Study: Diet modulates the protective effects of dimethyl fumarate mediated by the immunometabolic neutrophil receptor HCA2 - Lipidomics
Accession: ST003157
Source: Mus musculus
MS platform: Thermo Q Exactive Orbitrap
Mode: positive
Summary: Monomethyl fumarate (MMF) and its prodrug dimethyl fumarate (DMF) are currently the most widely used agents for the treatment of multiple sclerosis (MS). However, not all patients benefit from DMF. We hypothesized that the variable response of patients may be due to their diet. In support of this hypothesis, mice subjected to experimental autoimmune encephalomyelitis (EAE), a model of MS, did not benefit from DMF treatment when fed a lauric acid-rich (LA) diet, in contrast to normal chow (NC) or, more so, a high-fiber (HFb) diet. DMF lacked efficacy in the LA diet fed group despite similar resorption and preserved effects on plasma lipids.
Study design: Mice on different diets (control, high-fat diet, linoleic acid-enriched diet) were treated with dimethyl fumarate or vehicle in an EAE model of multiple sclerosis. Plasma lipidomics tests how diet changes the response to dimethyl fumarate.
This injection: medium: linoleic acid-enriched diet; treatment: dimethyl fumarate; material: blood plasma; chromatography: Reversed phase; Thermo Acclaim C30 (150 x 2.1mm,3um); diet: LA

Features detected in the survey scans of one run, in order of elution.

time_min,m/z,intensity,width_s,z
17.09,1100.829,2.0e5,17,1
17.11,789.603,9.3e6,10,1
17.11,784.648,8.2e6,12,1
17.11,805.578,1.5e6,10,1
17.11,701.572,7.2e5,11,1
17.11,696.616,5.0e5,14,1
17.11,767.622,5.0e5,10,1
17.11,567.442,4.4e5,10,1
17.11,1000.777,3.0e5,15,1
17.11,825.666,2.4e5,15,-
17.18,646.614,3.4e6,9,1
17.18,624.631,2.5e6,9,1
17.18,606.621,6.4e5,9,1
17.21,684.630,7.9e5,12,1
17.21,1024.799,4.2e5,14,1
17.21,1054.302,3.8e5,10,1
17.21,644.637,3.7e5,10,1
17.21,1013.808,2.8e5,14,1
17.27,761.629,7.0e5,10,1
17.27,729.581,5.7e5,12,1
17.27,624.578,3.3e5,10,1
17.27,756.674,3.2e5,12,1
17.27,646.559,2.2e5,10,1
17.27,806.680,2.0e5,10,-
17.31,870.697,5.0e6,19,1
17.31,818.721,2.0e6,13,1
17.31,747.631,2.0e6,12,1
17.31,769.613,1.9e6,10,1
17.31,892.679,5.3e5,17,1
17.31,477.338,4.7e5,12,1
17.31,840.704,3.9e5,15,-
17.31,485.400,3.6e5,10,1
17.31,906.733,3.5e5,19,1
17.31,727.587,3.2e5,10,1
17.31,731.596,2.5e5,12,1
17.31,764.659,2.2e5,10,1
17.34,668.656,1.1e7,12,1
17.34,690.638,1.0e7,12,1
17.34,650.646,1.5e6,12,1
17.34,986.759,7.2e5,10,1
17.34,836.698,5.2e5,10,-
17.34,1358.289,5.0e5,7,1
17.34,733.613,4.1e5,16,-
17.34,1008.742,3.9e5,10,1
17.34,706.613,3.1e5,10,1
17.34,773.604,2.7e5,10,1
17.34,1126.847,2.7e5,17,1
17.34,751.625,2.6e5,9,1
17.34,810.638,2.5e5,9,1
17.34,1405.235,2.3e5,7,1
17.34,1030.724,2.3e5,12,1
17.34,782.689,2.1e5,12,1
17.34,1003.789,2.1e5,12,1
17.34,722.633,2.0e5,10,1
17.34,758.623,2.0e5,9,-
17.34,282.279,1.9e5,12,-
17.38,618.620,1.0e7,11,1
17.38,636.630,5.0e6,11,1
17.38,1326.262,1.4e6,9,1
17.38,600.609,1.1e6,11,1
17.38,742.670,4.1e5,11,1
17.38,695.680,2.9e5,11,1
17.38,694.683,2.4e5,7,-
17.41,1294.236,1.6e6,7,1
17.41,674.585,4.3e5,13,1
17.41,1012.774,3.3e5,13,1
17.44,705.580,7.2e5,11,1
17.47,1401.225,7.8e5,7,1
17.50,765.601,1.2e7,8,1
17.50,851.698,2.2e6,14,1
17.50,631.564,5.0e5,6,-
17.50,920.692,2.7e5,9,-
17.50,976.781,2.2e5,7,1
17.50,1055.662,2.1e5,9,-
17.53,760.644,1.1e7,13,1
17.53,848.694,2.2e6,7,1
17.53,543.440,5.7e5,10,1
17.58,858.692,1.1e6,17,-
17.58,896.709,8.0e5,36,1
17.58,646.645,7.7e5,7,-
17.61,1372.118,7.3e6,13,1
17.61,757.553,5.4e6,13,1
17.61,1424.131,3.8e6,10,1
17.61,1357.320,2.9e6,10,-
17.61,893.525,2.3e6,13,1
17.61,1357.286,2.0e6,10,-
17.61,962.753,1.8e6,13,1
17.61,339.032,1.4e6,10,2
17.61,808.697,1.4e6,12,-
17.61,786.636,1.2e6,11,1
17.61,774.542,1.2e6,15,1
17.61,339.283,1.2e6,10,-
17.61,1176.853,1.2e6,15,1
17.61,771.568,1.1e6,10,-
17.61,747.522,1.0e6,15,-
17.61,774.637,8.1e5,18,-
17.61,907.543,6.8e5,15,-
17.61,975.533,5.9e5,15,-
17.61,664.456,5.4e5,28,-
17.61,383.330,3.9e5,48,-
17.65,684.674,1.0e7,13,-
17.65,725.638,6.6e6,15,1
17.65,634.647,4.1e6,10,1
17.65,684.692,3.4e6,13,-
17.65,856.714,2.1e6,23,1
17.65,988.768,1.5e6,15,1
17.65,1441.124,1.2e6,10,1
17.65,939.786,1.1e6,14,1
17.65,984.735,9.7e5,15,-
17.65,740.521,9.5e5,10,-
17.65,627.532,7.5e5,18,-
17.65,754.650,6.4e5,15,-
17.65,301.749,5.6e5,10,-
17.65,282.278,4.7e5,15,-
17.65,285.241,4.5e5,15,-
17.65,257.209,3.5e5,10,-
17.65,338.341,3.4e5,20,-
17.70,996.326,2.0e6,11,-
17.70,1398.134,1.7e6,10,1
17.70,825.540,1.2e6,15,1
17.70,961.520,1.2e6,15,1
17.70,826.709,1.1e6,20,-
17.70,591.571,9.8e5,20,1
17.70,965.806,8.6e5,20,1
17.70,256.300,4.2e5,213,-
17.75,731.556,4.8e6,13,1
17.75,465.393,2.9e6,13,1
17.75,1403.223,2.5e6,13,1
17.75,628.373,2.3e6,8,1
17.75,1339.205,1.9e6,8,-
17.75,783.572,9.8e5,26,-
17.75,751.652,9.6e5,10,-
17.75,752.650,7.8e5,10,-
17.75,1168.834,6.0e5,18,-
17.79,638.643,3.8e6,10,1
17.79,1272.126,3.2e6,10,1
17.79,549.487,3.0e6,10,1
17.79,1298.140,2.7e6,20,1
17.79,608.632,2.2e6,8,1
17.79,631.562,1.5e6,12,-
17.79,1328.206,1.0e6,8,-
17.79,620.633,9.3e5,10,1
17.79,784.585,8.1e5,50,-
17.79,1130.313,8.1e5,8,1
17.79,1129.312,7.0e5,8,-
17.79,1128.314,5.8e5,8,-
17.79,1406.232,4.3e5,10,-
17.79,878.697,3.4e5,10,-
17.79,814.630,2.3e5,25,-
17.83,1434.194,1.0e7,10,1
17.83,605.547,3.7e6,12,1
17.83,523.472,3.1e6,10,1
17.83,1324.158,2.5e6,12,1
17.83,660.625,1.5e6,10,-
17.83,809.586,1.2e6,10,-
17.83,565.554,1.1e6,10,-
17.83,1455.257,1.0e6,10,1
17.83,600.591,7.6e5,10,-
17.83,1350.170,6.0e5,10,-
17.83,583.564,5.6e5,12,-
17.83,986.798,4.2e5,10,-
17.83,805.688,2.3e5,22,-
17.83,877.574,2.1e5,10,-
17.83,964.817,2.0e5,10,-
17.87,757.574,8.4e6,10,1
17.87,786.659,5.6e6,13,1
17.87,830.697,4.3e6,22,1
17.87,791.615,4.0e6,13,1
17.87,764.675,3.2e6,13,1
17.87,547.471,2.3e6,13,1
17.87,778.664,1.4e6,13,1
17.87,491.409,1.4e6,11,1
17.87,777.671,1.3e6,13,-
17.87,719.618,1.0e6,10,1
17.87,1476.183,5.7e5,10,1
17.87,945.563,5.0e5,10,-
17.87,1152.856,4.1e5,13,1
17.87,701.607,3.7e5,10,-
17.87,1512.230,3.5e5,7,-
17.87,437.362,2.7e5,15,-
17.87,946.807,2.7e5,10,-
17.87,799.560,2.1e5,10,-
17.87,383.315,2.0e5,10,-
17.91,1102.841,8.3e5,17,1
17.91,852.681,4.6e5,22,1
17.91,1076.825,4.1e5,15,1
17.91,1486.225,4.0e5,12,1
17.91,1179.876,3.3e5,13,-
17.91,828.684,2.4e5,17,-
17.91,839.670,2.3e5,10,-
17.95,1391.238,1.1e7,10,1
17.95,1339.206,3.1e6,10,1
17.95,1365.223,1.9e6,12,1
17.95,682.671,1.3e6,10,1
17.95,704.652,8.1e5,10,1
17.95,898.724,4.6e5,17,-
17.95,884.709,3.4e5,17,1
17.95,709.553,3.3e5,10,-
17.95,1040.824,2.1e5,44,-
18.00,1322.264,6.7e6,10,1
18.00,614.624,3.9e6,10,1
18.00,688.600,9.4e5,12,1
18.00,880.715,8.0e5,22,1
18.00,602.623,4.8e5,10,-
18.00,709.695,4.7e5,10,-
18.00,264.268,4.5e5,10,-
18.00,575.504,3.1e5,12,1
18.00,1386.210,3.1e5,9,-
18.00,1361.209,3.0e5,13,1
18.00,1014.807,2.8e5,16,1
18.04,1417.254,9.1e5,12,1
18.04,735.569,8.7e5,14,-
18.04,1006.783,2.2e5,11,-
18.07,1128.859,6.7e5,22,1
18.07,545.457,5.4e5,17,1
18.07,862.712,4.8e5,10,1
18.07,812.656,4.6e5,6,1
18.07,888.709,3.4e5,9,1
18.07,893.664,2.4e5,9,-
18.07,816.604,2.4e5,7,-
18.07,635.538,2.1e5,12,1
18.07,978.793,2.0e5,12,1
18.11,843.733,1.2e6,19,1
18.11,721.579,6.2e5,9,1
18.11,699.598,6.0e5,12,1
18.11,657.581,4.2e5,12,1
18.11,870.732,2.4e5,12,-
18.14,767.617,5.9e6,28,1
18.14,762.661,5.2e6,30,1
18.14,711.570,2.8e6,18,1
18.14,846.696,1.6e6,22,1
18.14,837.656,4.9e5,10,1
18.14,1354.229,4.0e5,8,1
18.14,745.636,2.8e5,12,1
18.16,703.586,9.2e6,10,1
18.16,698.631,7.0e6,10,1
18.16,481.426,1.6e6,10,1
18.16,966.756,1.0e6,16,-
18.16,719.560,6.8e5,10,1
18.16,1384.183,3.6e5,10,1
18.16,453.394,3.2e5,10,1
18.16,971.712,3.2e5,14,1
18.16,671.577,3.1e5,18,-
18.16,1392.166,2.5e5,8,1
18.16,517.426,2.4e5,12,1
18.16,1448.213,2.4e5,10,1
18.20,817.633,1.2e7,10,1
18.20,812.678,1.2e7,10,1
18.20,872.711,4.0e6,22,1
18.20,729.602,3.5e6,10,1
18.20,724.646,3.1e6,10,1
18.20,833.607,1.5e6,10,1
18.20,507.442,7.5e5,12,1
18.20,661.555,5.0e5,12,1
18.20,894.696,4.3e5,18,1
18.20,1078.843,4.1e5,24,1
18.20,1052.827,3.3e5,20,1
18.20,745.576,2.8e5,10,1
18.20,1498.229,2.7e5,8,1
18.20,595.473,2.5e5,10,1
18.20,1410.199,2.2e5,10,1
18.20,567.442,2.0e5,10,-
18.24,1068.351,1.1e6,11,1
18.27,843.648,1.1e6,13,1
18.27,838.693,1.1e6,15,1
18.27,967.760,6.5e5,18,1
18.27,1014.789,5.8e5,15,1
18.27,1202.337,5.6e5,8,1
18.27,1036.769,3.5e5,15,1
18.27,709.554,2.9e5,10,1
18.27,1058.753,2.4e5,10,1
18.31,783.593,4.9e5,25,-
18.31,784.703,2.2e5,14,1
18.31,810.719,2.0e5,18,1
18.34,674.643,6.0e6,10,1
18.34,652.661,5.3e6,10,1
18.34,634.650,9.6e5,10,1
18.34,622.650,7.8e5,10,1
18.34,922.725,4.2e5,21,1
18.34,1154.875,4.1e5,27,1
18.34,770.700,3.7e5,10,-
18.34,644.632,3.4e5,10,1
18.34,730.707,2.2e5,10,-
18.37,1469.263,9.3e5,8,1
18.37,846.731,9.0e5,10,1
18.37,750.661,5.9e5,15,1
18.37,755.616,5.2e5,15,1
18.37,633.522,4.6e5,10,1
18.37,806.739,4.1e5,8,1
18.37,1562.237,3.8e5,6,1
18.37,1507.196,2.6e5,6,1
18.37,824.748,2.0e5,10,1
18.41,833.583,3.8e6,10,1
18.41,1612.232,3.0e6,8,1
18.41,864.708,2.7e6,10,1
18.41,854.676,2.6e6,10,1
18.41,840.685,2.0e6,10,1
18.41,869.662,1.9e6,10,1
18.41,853.681,1.4e6,10,-
18.41,713.550,1.1e6,10,1
18.41,777.618,7.6e5,10,1
18.41,603.441,5.8e5,10,1
18.41,645.488,5.5e5,10,1
18.41,671.503,5.0e5,10,1
18.41,1104.858,4.9e5,23,1
18.41,1608.278,4.0e5,8,-
18.41,535.378,3.8e5,10,-
18.41,763.605,3.7e5,9,1
18.41,659.503,3.6e5,10,1
18.41,739.566,3.6e5,10,1
18.41,796.710,3.2e5,13,1
18.41,699.535,3.1e5,10,1
18.41,577.425,2.9e5,10,-
18.41,727.566,2.7e5,10,-
18.41,885.637,2.4e5,10,1
18.41,1004.809,2.2e5,8,1
18.41,599.555,2.2e5,10,-
18.41,1428.144,2.0e5,8,1
18.45,941.806,1.1e6,14,1
18.45,718.669,3.3e5,15,1
18.45,591.440,2.1e5,10,-
18.48,967.822,2.8e6,19,1
18.48,999.701,4.1e5,10,1
18.48,696.687,4.0e5,13,1
18.48,1481.265,3.9e5,8,1
18.48,989.805,3.2e5,11,-
18.48,863.674,2.6e5,14,-
18.48,1170.853,2.6e5,15,1
18.48,1180.888,2.1e5,25,1
18.48,882.730,2.1e5,14,1
18.48,993.803,2.0e5,13,-
18.52,686.643,4.4e6,10,1
18.52,646.650,2.7e6,11,1
18.52,687.569,1.7e6,12,1
18.52,990.788,1.3e6,14,1
18.52,664.661,1.2e6,10,1
18.52,1012.770,7.3e5,10,1
18.52,1034.753,4.9e5,10,1
18.52,1588.255,4.2e5,10,1
18.52,543.441,3.1e5,10,-
18.52,628.639,2.9e5,8,-
18.52,1007.816,2.9e5,10,1
18.52,650.645,2.6e5,8,-
18.52,665.586,2.5e5,8,-
18.52,740.523,2.3e5,8,-
18.52,899.728,2.1e5,13,1
18.52,1102.741,2.0e5,14,1
18.52,940.774,2.0e5,8,-
18.55,793.632,1.0e7,8,1
18.55,809.608,1.1e6,8,-
18.55,737.584,3.2e5,8,-
18.55,772.654,3.2e5,8,-
18.55,571.473,2.6e5,8,-
18.58,820.650,8.9e5,7,-
18.61,788.676,1.1e7,12,1
18.64,854.742,2.8e6,12,1
18.64,467.373,1.6e6,12,-
18.64,921.562,1.4e6,17,1
18.64,860.702,1.3e6,8,-
18.64,789.619,1.1e6,25,-
18.64,988.815,9.9e5,8,-
18.64,989.550,9.4e5,17,-
18.64,1016.804,7.9e5,14,-
18.64,736.577,7.4e5,17,-
18.68,495.401,3.7e6,15,-
18.68,739.731,3.7e6,9,-
18.68,1480.203,3.6e6,13,1
18.68,1506.211,2.6e6,9,1
18.68,1497.187,1.4e6,10,-
18.68,992.803,1.0e6,20,-
18.68,966.784,6.8e5,12,-
18.68,265.571,6.8e5,11,-
18.68,359.802,6.4e5,10,-
18.68,353.048,6.3e5,13,-
18.72,733.573,1.1e7,17,1
18.72,712.710,9.9e6,8,-
18.72,712.593,9.2e6,10,1
18.72,759.588,8.1e6,13,1
18.72,738.605,6.7e6,9,1
18.72,721.633,6.5e6,10,1
18.72,753.670,6.2e6,13,1
18.72,785.586,5.0e6,12,1
18.72,779.687,3.4e6,13,1
18.72,811.600,3.3e6,13,1
18.72,768.698,1.2e6,10,-
18.72,947.578,1.1e6,13,1
18.72,1532.230,8.7e5,14,-
18.72,353.299,6.3e5,13,-
18.72,828.593,6.0e5,15,-
18.74,524.475,6.6e6,9,-
18.74,1428.183,3.6e6,15,1
18.74,1454.197,2.9e6,15,1
18.74,465.393,2.9e6,12,-
18.74,841.711,2.0e6,21,-
18.74,802.574,1.5e6,13,-
18.74,466.396,1.4e6,9,-
18.74,717.533,1.4e6,17,-
18.74,619.600,1.0e6,15,-
18.74,853.576,9.9e5,17,-
18.74,890.721,6.9e5,18,-
